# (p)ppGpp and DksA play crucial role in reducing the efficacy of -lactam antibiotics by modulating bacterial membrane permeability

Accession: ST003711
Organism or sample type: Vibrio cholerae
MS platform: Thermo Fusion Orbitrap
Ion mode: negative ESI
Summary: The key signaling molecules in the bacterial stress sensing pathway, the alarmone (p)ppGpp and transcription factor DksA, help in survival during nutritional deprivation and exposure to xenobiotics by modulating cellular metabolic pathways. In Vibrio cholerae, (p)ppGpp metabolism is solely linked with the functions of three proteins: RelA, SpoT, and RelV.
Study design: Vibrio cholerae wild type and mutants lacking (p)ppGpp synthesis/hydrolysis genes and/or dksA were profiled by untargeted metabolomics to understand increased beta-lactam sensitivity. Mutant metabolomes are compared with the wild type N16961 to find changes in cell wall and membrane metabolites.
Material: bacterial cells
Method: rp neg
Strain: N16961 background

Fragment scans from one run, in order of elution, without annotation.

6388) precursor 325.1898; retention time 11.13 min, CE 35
M/Z | 183.012 | 184.020
rel_int | 999 | 133

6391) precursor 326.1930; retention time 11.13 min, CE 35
M/Z | 183.012 | 184.015 | 185.008 | 185.023
rel_int | 999 | 575 | 89 | 90

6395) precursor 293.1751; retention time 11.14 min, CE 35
M/Z | 96.960 | 293.179
rel_int | 999 | 979

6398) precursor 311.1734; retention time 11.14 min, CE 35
M/Z | 183.012 | 184.020
rel_int | 999 | 133

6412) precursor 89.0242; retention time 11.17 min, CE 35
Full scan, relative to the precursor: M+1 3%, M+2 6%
M/Z | 68.073 | 70.916 | 85.876 | 89.024
rel_int | 130 | 158 | 136 | 999

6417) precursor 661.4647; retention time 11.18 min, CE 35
M/Z | 227.202 | 228.205 | 253.217 | 254.221 | 255.233 | 661.465
rel_int | 999 | 137 | 232 | 174 | 317 | 111

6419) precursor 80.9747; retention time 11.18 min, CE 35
M/Z | 55.321 | 77.816
rel_int | 999 | 798

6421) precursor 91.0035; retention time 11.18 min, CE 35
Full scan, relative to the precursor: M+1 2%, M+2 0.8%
M/Z | 51.258 | 53.595 | 60.429 | 60.669 | 64.644 | 65.700
rel_int | 643 | 746 | 832 | 819 | 999 | 742

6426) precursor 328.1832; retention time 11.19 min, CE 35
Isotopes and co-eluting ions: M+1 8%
M/Z | 61.988 | 103.897 | 112.985 | 115.906 | 145.130 | 184.015 | 185.008 | 185.016 | 186.009 | 187.018 | 215.065 | 223.284 | 278.868 | 328.182
rel_int | 23 | 15 | 20 | 14 | 15 | 19 | 208 | 46 | 92 | 57 | 13 | 14 | 15 | 999

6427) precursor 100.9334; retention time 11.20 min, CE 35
M/Z | 50.964 | 61.452 | 62.697 | 70.318 | 87.014 | 89.515 | 90.346
rel_int | 823 | 921 | 756 | 769 | 926 | 804 | 999

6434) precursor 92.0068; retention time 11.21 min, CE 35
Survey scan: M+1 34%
M/Z | 52.270 | 56.417 | 58.975 | 69.207 | 72.121 | 78.128 | 79.132 | 87.590 | 87.742
rel_int | 760 | 743 | 711 | 855 | 782 | 833 | 995 | 799 | 999

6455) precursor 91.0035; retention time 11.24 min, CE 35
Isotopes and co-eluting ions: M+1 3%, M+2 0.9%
M/Z | 51.478 | 51.627 | 52.154 | 53.455 | 55.708 | 58.624 | 62.276 | 64.699
rel_int | 817 | 853 | 861 | 999 | 919 | 867 | 874 | 993

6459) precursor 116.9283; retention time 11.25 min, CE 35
M/Z | 73.029 | 99.926 | 100.926 | 116.928
rel_int | 92 | 999 | 74 | 692

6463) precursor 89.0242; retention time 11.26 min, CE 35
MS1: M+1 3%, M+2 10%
M/Z | 52.817 | 57.616 | 66.798 | 71.523 | 76.582 | 81.179 | 89.024
rel_int | 114 | 109 | 109 | 113 | 113 | 133 | 999

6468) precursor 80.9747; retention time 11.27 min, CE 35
M/Z | 51.653
rel_int | 999

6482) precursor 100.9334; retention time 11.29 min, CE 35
M/Z | 57.558 | 82.725
rel_int | 999 | 947

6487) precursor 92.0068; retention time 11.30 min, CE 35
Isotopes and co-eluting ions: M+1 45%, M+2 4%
M/Z | 51.378 | 57.844 | 58.856 | 59.091 | 60.424 | 67.291 | 73.477 | 81.370
rel_int | 976 | 941 | 910 | 913 | 868 | 935 | 926 | 999

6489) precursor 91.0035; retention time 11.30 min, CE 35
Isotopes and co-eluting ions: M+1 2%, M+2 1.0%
M/Z | 50.435 | 56.105 | 56.533 | 61.423 | 70.994 | 79.818
rel_int | 838 | 999 | 848 | 808 | 756 | 822

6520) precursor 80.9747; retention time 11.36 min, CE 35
M/Z | 52.141 | 68.009
rel_int | 999 | 983

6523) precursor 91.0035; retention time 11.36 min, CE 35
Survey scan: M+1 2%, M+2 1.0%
M/Z | 57.261 | 59.491 | 76.341 | 77.672
rel_int | 969 | 825 | 864 | 999

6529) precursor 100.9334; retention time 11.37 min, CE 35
M/Z | 50.532 | 50.911 | 52.382 | 54.108 | 55.742 | 56.352 | 64.114 | 65.288 | 68.649 | 71.473 | 77.235 | 87.627 | 89.923
rel_int | 701 | 669 | 725 | 720 | 754 | 900 | 999 | 719 | 787 | 830 | 703 | 747 | 700

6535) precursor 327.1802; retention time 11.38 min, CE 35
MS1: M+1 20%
M/Z | 70.056 | 116.928 | 170.806 | 183.012 | 184.015 | 185.008 | 185.017 | 186.016 | 199.023 | 224.221 | 242.986 | 327.181
rel_int | 20 | 33 | 19 | 104 | 159 | 465 | 75 | 73 | 22 | 22 | 157 | 999

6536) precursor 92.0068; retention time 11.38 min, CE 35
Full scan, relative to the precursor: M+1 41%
M/Z | 63.676 | 65.307 | 66.876 | 72.934 | 80.966 | 81.417 | 86.636
rel_int | 746 | 781 | 999 | 815 | 879 | 823 | 816

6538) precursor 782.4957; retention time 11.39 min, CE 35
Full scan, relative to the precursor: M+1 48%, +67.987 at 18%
M/Z | 253.217 | 281.249 | 714.508
rel_int | 999 | 401 | 363

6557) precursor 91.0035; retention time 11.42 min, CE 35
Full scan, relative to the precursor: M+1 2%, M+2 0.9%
M/Z | 51.086 | 51.227 | 52.680 | 58.105 | 62.237 | 66.400 | 74.882 | 81.076 | 81.361 | 84.428
rel_int | 981 | 837 | 814 | 742 | 825 | 755 | 809 | 874 | 828 | 999

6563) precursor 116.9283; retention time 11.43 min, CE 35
M/Z | 73.029 | 99.926 | 100.925 | 116.928
rel_int | 47 | 999 | 55 | 622

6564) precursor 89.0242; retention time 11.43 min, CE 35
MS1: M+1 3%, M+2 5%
M/Z | 54.413 | 55.165 | 70.737 | 89.024
rel_int | 79 | 88 | 85 | 999

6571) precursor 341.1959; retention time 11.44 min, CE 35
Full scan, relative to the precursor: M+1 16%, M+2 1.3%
M/Z | 183.012 | 184.015 | 185.008 | 185.017 | 216.989 | 236.995 | 341.198
rel_int | 119 | 156 | 486 | 89 | 52 | 49 | 999

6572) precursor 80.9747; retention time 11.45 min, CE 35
M/Z | 65.168 | 73.633 | 74.813
rel_int | 999 | 945 | 789

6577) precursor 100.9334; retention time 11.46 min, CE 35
M/Z | 63.242 | 70.434 | 75.641 | 82.371 | 87.418 | 89.126 | 97.452
rel_int | 780 | 827 | 897 | 782 | 778 | 999 | 951
